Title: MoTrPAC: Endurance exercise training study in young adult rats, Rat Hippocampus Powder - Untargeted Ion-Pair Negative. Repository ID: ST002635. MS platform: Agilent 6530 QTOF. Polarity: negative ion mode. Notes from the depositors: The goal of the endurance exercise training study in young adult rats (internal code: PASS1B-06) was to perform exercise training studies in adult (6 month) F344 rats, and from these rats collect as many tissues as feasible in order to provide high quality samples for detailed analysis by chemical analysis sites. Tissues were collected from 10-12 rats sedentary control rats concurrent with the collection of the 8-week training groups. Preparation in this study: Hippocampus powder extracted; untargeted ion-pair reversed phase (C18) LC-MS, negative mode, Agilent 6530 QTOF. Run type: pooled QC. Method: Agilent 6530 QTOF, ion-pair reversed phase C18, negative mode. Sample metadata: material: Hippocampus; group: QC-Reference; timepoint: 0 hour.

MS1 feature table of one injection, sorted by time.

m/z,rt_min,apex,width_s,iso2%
982.000,1.05,1.2e3,8,-
1091.465,1.08,3.4e3,6,-
653.083,1.08,2.9e3,8,-
981.091,1.08,2.7e3,7,-
570.007,1.08,2.5e3,6,-
420.973,1.08,1.6e3,6,-
928.525,1.08,1.4e3,5,-
887.025,1.08,1.4e3,6,-
970.014,1.08,1.2e3,6,-
735.088,1.10,3.4e3,7,-
404.998,1.10,3.4e3,8,-
1049.967,1.10,3.2e3,6,-
1018.519,1.10,3.1e3,7,-
516.951,1.10,2.9e3,14,-
1001.478,1.10,2.9e3,6,-
1132.472,1.10,2.6e3,6,-
903.000,1.10,2.6e3,8,-
944.504,1.10,2.4e3,6,-
997.067,1.10,2.3e3,7,-
1010.529,1.10,2.3e3,4,-
1079.067,1.10,2.3e3,6,-
1063.096,1.10,2.0e3,6,-
1177.047,1.10,1.7e3,4,-
918.974,1.10,1.6e3,12,-
883.119,1.10,1.5e3,7,-
698.928,1.10,1.5e3,6,-
833.064,1.11,2.9e3,6,-
555.110,1.11,2.3e3,7,-
1161.068,1.11,2.3e3,6,-
915.065,1.11,2.3e3,6,-
1028.010,1.11,2.2e3,4,-
571.083,1.11,2.1e3,6,-
977.508,1.11,2.1e3,8,-
1123.036,1.11,1.1e3,6,-
719.114,1.13,2.8e3,8,-
1192.002,1.13,2.5e3,10,-
677.035,1.15,3.3e3,9,-
1054.989,1.15,3.0e3,9,-
1087.997,1.15,2.9e3,4,-
1054.006,1.15,2.1e3,8,-
1095.981,1.15,2.0e3,9,-
1148.926,1.15,1.8e3,6,-
504.053,1.15,1.7e3,4,-
972.990,1.16,3.2e3,6,-
644.988,1.16,3.2e3,4,-
988.974,1.16,3.1e3,5,-
808.991,1.16,3.0e3,5,-
560.987,1.16,3.0e3,4,-
822.968,1.16,2.9e3,12,-
1152.970,1.16,2.5e3,5,-
142.020,1.16,2.3e3,9,-
1002.950,1.16,2.1e3,9,-
217.003,1.18,1.3e3,5,-
242.079,1.21,2.3e3,4,-
131.046,1.21,9.7e2,5,-
410.127,1.23,3.1e3,3,-
528.106,1.23,2.5e3,4,-
792.244,1.23,2.1e3,3,-
667.229,1.23,1.6e3,3,-
573.219,1.23,1.5e3,4,-
471.151,1.23,1.4e3,3,-
1138.267,1.25,2.8e3,6,-
521.032,1.25,2.2e3,5,-
721.179,1.25,2.2e3,5,-
653.119,1.25,2.1e3,5,-
903.150,1.25,2.0e3,4,-
846.194,1.25,1.3e3,4,-
1013.254,1.26,3.3e3,5,-
741.145,1.26,2.8e3,4,-
589.092,1.26,2.7e3,4,-
616.129,1.26,2.4e3,5,-
771.061,1.26,2.3e3,4,-
964.136,1.26,2.3e3,4,-
374.036,1.26,1.7e3,4,-
1146.104,1.26,1.4e3,4,-
1021.088,1.26,1.4e3,4,-
896.077,1.26,1.3e3,4,-
325.125,1.26,1.3e3,7,-
646.051,1.26,1.3e3,4,-
1153.180,1.26,8.9e2,4,-
1155.360,1.26,7.8e2,4,-
762.207,1.28,2.3e3,4,-
1012.237,1.28,1.7e3,4,-
132.924,1.28,1.5e3,6,-
115.921,1.28,1.3e3,5,-
918.206,1.28,1.3e3,4,-
623.198,1.28,8.4e2,4,-
636.176,1.30,3.1e3,3,-
637.193,1.30,2.8e3,4,-
346.093,1.30,2.4e3,5,-
387.164,1.30,2.1e3,4,-
543.162,1.30,1.5e3,5,-
276.986,1.30,9.4e2,5,-
555.156,1.31,2.8e3,3,-
88.041,1.31,1.3e3,5,-
130.063,1.33,2.0e3,6,-
955.972,1.36,2.6e3,5,-
966.003,1.36,2.6e3,4,-
158.939,1.36,2.0e3,5,-
173.094,1.38,2.3e3,3,-
242.080,1.39,1.7e3,15,-
464.097,1.41,3.0e3,6,-
281.031,1.41,2.2e3,3,-
323.078,1.41,2.1e3,5,-
768.116,1.41,2.0e3,6,-
810.162,1.41,1.8e3,6,-
486.079,1.41,1.7e3,5,-
649.080,1.41,1.7e3,5,-
647.161,1.41,1.6e3,4,-
788.180,1.41,1.6e3,6,-
59.014,1.41,1.3e3,8,-
666.135,1.41,1.3e3,11,-
887.153,1.41,1.2e3,5,-
909.137,1.41,1.0e3,13,-
653.140,1.41,8.3e2,8,-
1152.131,1.41,8.2e2,10,-
116.072,1.43,3.4e3,6,-
605.114,1.43,2.8e3,5,-
627.097,1.43,2.1e3,7,-
806.067,1.43,1.5e3,4,-
669.144,1.43,1.5e3,7,-
812.078,1.43,1.2e3,14,-
643.064,1.43,1.1e3,12,-
611.144,1.43,1.1e3,12,-
784.082,1.43,1.1e3,13,-
599.060,1.43,1.1e3,8,-
1072.132,1.43,9.0e2,15,-
752.109,1.43,8.9e2,13,-
307.073,1.43,8.8e2,14,-
623.002,1.43,8.3e2,5,-
78.960,1.44,1.6e3,13,-
179.056,1.44,1.5e3,15,-
198.074,1.44,1.3e3,11,-
611.091,1.44,1.2e3,11,-
279.074,1.44,1.2e3,5,-
969.060,1.44,9.2e2,14,-
915.118,1.44,7.9e2,6,-
871.181,1.44,7.9e2,13,-
296.135,1.46,2.1e3,9,-
287.009,1.46,9.4e2,17,-
436.056,1.46,9.2e2,11,-
448.091,1.46,8.0e2,14,-
121.089,1.48,8.6e2,10,-
61.989,1.48,8.0e2,8,-
774.099,1.49,9.5e2,15,-
130.945,1.49,9.4e2,13,-
1132.065,1.54,8.3e2,6,-
234.976,1.54,8.1e2,6,-
953.095,1.56,1.3e3,14,-
845.107,1.56,1.0e3,11,-
304.071,1.58,1.5e3,17,-
931.117,1.58,1.0e3,6,-
1110.081,1.58,9.3e2,13,-
1193.080,1.58,8.0e2,9,-
303.013,1.59,2.5e3,16,-
466.014,1.59,1.3e3,19,-
623.000,1.59,1.1e3,7,-
867.087,1.59,9.8e2,13,-
889.068,1.59,9.7e2,8,-
444.032,1.61,1.8e3,10,-
607.031,1.61,1.3e3,5,-
644.985,1.61,1.1e3,22,-
948.999,1.61,1.1e3,7,-
770.028,1.61,1.1e3,8,-
1030.079,1.61,9.9e2,6,-
400.982,1.61,9.6e2,8,-
726.069,1.61,9.1e2,6,-
732.049,1.61,8.9e2,8,-
927.015,1.61,8.9e2,15,-
964.961,1.61,8.5e2,10,-
1090.013,1.61,8.5e2,6,-
764.016,1.61,8.0e2,8,-
629.013,1.63,1.1e3,12,-
222.015,1.64,1.1e3,21,-
591.029,1.64,8.2e2,10,-
134.895,1.68,1.1e3,22,-
957.971,1.69,8.3e2,14,-
111.021,1.73,1.4e3,6,-
243.062,1.73,1.2e3,7,-
230.046,1.74,1.2e3,9,-
351.099,1.74,8.7e2,11,-
59.014,1.76,1.4e3,14,-
328.107,1.76,1.3e3,10,-
179.056,1.76,1.3e3,13,-
398.981,1.78,1.2e3,28,-
563.998,1.78,1.2e3,9,-
628.028,1.78,1.1e3,16,-
1045.009,1.78,9.8e2,5,-
577.035,1.78,8.7e2,8,-
148.044,1.79,2.2e3,9,-
295.039,1.79,1.5e3,7,-
388.036,1.79,1.2e3,10,-
319.077,1.79,1.1e3,5,-
488.010,1.79,1.1e3,7,-
306.033,1.79,1.1e3,7,-
477.064,1.79,9.7e2,6,-
208.985,1.79,8.9e2,15,-
375.135,1.79,8.7e2,8,-
1079.947,1.79,8.6e2,14,-
470.037,1.81,1.4e3,8,-
